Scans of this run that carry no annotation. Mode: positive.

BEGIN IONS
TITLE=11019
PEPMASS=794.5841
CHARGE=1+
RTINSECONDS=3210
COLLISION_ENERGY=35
335.415 6
337.300 6
378.159 4
467.209 3
502.263 4
503.480 10
585.763 3
592.367 3
597.493 19
615.344 100
654.487 8
696.324 6
759.358 6
776.906 8
END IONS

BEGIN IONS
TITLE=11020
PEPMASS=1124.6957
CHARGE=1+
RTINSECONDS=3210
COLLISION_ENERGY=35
995.572 6
1038.634 4
1065.760 18
1066.604 100
1067.652 4
1096.707 3
1105.874 3
1106.603 26
END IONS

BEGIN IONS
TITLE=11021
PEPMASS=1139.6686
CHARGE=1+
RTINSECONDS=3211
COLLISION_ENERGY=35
1010.456 4
1053.549 3
1081.552 100
1082.522 4
1111.568 3
1121.561 40
END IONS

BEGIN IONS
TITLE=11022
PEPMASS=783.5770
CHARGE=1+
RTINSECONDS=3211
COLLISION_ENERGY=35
310.348 19
443.435 21
470.300 29
502.457 100
503.369 34
505.206 33
520.583 35
521.303 47
620.579 35
737.441 44
738.380 33
751.816 18
763.198 18
765.731 43
END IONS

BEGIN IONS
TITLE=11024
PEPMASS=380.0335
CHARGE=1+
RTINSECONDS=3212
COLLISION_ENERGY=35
311.917 100
END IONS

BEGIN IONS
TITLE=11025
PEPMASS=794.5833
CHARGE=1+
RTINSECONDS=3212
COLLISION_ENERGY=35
328.247 9
502.291 8
514.579 7
523.597 7
561.479 10
564.901 5
569.877 10
575.860 7
592.760 5
597.385 8
615.450 100
656.446 6
728.449 7
737.713 8
END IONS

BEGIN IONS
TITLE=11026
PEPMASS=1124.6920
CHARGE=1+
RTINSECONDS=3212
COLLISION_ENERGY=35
994.850 3
995.592 6
1038.592 4
1065.802 21
1066.649 100
1067.736 3
1096.583 3
1106.527 30
END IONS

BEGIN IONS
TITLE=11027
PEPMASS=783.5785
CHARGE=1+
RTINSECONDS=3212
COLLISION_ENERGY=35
502.505 91
503.387 100
505.232 25
520.427 45
521.396 31
544.139 15
553.520 32
554.420 54
559.055 18
599.210 14
600.459 24
642.764 20
671.450 22
736.932 18
END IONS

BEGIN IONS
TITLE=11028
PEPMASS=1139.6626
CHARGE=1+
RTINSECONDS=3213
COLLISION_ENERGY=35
1010.474 4
1053.598 3
1081.573 100
1082.516 3
1111.650 3
1121.592 39
END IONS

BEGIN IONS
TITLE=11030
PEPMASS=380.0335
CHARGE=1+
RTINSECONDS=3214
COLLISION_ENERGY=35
311.980 100
END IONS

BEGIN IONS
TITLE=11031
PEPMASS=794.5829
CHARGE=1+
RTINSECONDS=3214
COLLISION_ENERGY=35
307.154 10
335.290 7
407.402 6
410.262 6
571.416 7
592.400 9
597.469 16
615.424 100
655.237 18
704.091 14
713.539 5
736.359 6
759.386 7
777.395 9
END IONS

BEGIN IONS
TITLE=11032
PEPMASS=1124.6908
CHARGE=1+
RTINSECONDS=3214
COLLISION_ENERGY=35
994.653 3
995.642 8
1038.624 4
1065.755 40
1066.630 100
1067.668 4
1096.656 3
1105.802 9
1106.650 26
END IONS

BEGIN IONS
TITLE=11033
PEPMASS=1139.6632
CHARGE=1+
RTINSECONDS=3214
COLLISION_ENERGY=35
1010.510 4
1053.662 3
1081.573 100
1082.590 4
1111.590 2
1121.601 38
END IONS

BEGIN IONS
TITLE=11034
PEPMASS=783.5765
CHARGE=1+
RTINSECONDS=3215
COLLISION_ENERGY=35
431.213 8
502.284 63
503.390 100
505.410 20
520.382 29
521.293 32
554.112 23
554.809 16
558.782 55
559.422 8
600.614 22
688.362 10
719.352 7
759.958 9
END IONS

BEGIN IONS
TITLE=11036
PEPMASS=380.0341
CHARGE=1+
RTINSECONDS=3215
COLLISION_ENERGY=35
311.941 100
END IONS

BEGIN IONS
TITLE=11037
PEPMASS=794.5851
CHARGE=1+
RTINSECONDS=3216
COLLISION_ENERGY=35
337.148 8
381.316 5
502.414 8
523.258 6
597.467 14
615.441 100
620.431 8
647.301 6
652.175 5
682.623 6
700.310 5
745.338 6
771.133 7
777.343 6
END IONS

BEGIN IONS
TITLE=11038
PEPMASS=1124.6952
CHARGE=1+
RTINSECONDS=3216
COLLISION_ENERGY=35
995.612 6
1038.544 3
1066.494 100
1067.683 3
1096.479 4
1106.565 23
END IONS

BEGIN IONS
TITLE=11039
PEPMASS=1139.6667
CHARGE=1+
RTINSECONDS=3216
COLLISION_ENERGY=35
1010.396 5
1053.585 3
1081.504 100
1082.544 4
1111.549 3
1121.556 38
1122.577 2
END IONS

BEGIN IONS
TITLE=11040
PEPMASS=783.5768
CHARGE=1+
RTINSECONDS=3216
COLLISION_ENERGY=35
489.660 11
490.540 11
502.300 65
503.398 100
505.460 13
512.156 19
520.098 46
520.808 19
559.145 34
643.380 23
663.411 25
714.286 12
742.817 17
746.937 20
END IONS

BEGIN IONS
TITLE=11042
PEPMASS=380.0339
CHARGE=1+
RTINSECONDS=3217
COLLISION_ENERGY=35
311.909 100
END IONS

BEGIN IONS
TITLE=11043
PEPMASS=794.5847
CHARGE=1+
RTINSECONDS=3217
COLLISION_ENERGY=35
364.276 3
503.441 3
597.496 16
611.267 4
615.516 100
680.548 2
696.305 2
723.153 2
735.396 2
741.314 3
756.563 4
759.635 6
775.961 4
END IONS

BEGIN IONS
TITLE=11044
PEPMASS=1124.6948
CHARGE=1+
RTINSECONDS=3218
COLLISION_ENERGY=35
995.569 7
1038.573 4
1065.777 13
1066.607 100
1067.612 5
1096.612 4
1106.603 28
END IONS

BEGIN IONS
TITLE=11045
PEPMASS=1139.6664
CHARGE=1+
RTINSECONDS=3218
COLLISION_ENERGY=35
1010.468 4
1053.628 3
1081.503 100
1082.647 4
1111.558 2
1121.541 42
END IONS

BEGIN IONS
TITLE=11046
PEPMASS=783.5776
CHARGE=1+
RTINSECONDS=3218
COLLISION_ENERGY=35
393.140 11
423.654 8
455.429 20
502.478 52
503.447 100
504.078 14
505.450 19
517.673 11
520.296 31
521.258 25
553.724 8
554.441 21
572.638 10
759.940 10
END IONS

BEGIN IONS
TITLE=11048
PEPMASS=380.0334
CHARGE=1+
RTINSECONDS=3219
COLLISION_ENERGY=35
311.930 100
END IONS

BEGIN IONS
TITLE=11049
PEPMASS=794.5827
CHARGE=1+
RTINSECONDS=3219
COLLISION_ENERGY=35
455.432 4
477.512 10
501.661 7
502.608 14
551.618 5
553.039 18
558.648 10
597.523 15
615.498 100
654.671 5
659.781 4
727.315 4
756.596 7
759.064 5
END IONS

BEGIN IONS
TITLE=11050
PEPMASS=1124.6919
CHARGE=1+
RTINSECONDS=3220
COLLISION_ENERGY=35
994.589 4
995.562 7
1037.748 2
1038.641 3
1065.649 46
1066.612 100
1067.704 3
1096.583 3
1105.714 11
1106.632 24
END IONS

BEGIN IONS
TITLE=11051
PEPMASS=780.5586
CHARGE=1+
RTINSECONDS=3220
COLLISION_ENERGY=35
452.321 24
455.160 22
500.359 34
502.507 40
518.473 64
523.087 28
548.218 100
582.455 30
697.440 30
720.293 22
721.404 42
722.529 25
763.287 32
765.983 24
END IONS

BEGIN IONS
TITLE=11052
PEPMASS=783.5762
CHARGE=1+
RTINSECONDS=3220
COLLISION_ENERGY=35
502.438 74
503.521 100
504.444 16
505.515 23
520.120 26
521.062 15
521.688 14
553.393 14
554.051 17
642.814 17
670.039 12
737.453 18
759.992 8
763.302 14
END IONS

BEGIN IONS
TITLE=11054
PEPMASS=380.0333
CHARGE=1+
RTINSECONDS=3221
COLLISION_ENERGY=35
311.940 100
END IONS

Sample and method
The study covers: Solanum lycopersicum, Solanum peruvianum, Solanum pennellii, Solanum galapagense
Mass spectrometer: LTQ-FT (Thermo Fisher Scientific)
Sample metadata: tissue: fruit; organism: Solanum lycopersicum; cultivar: Furikoma
Title: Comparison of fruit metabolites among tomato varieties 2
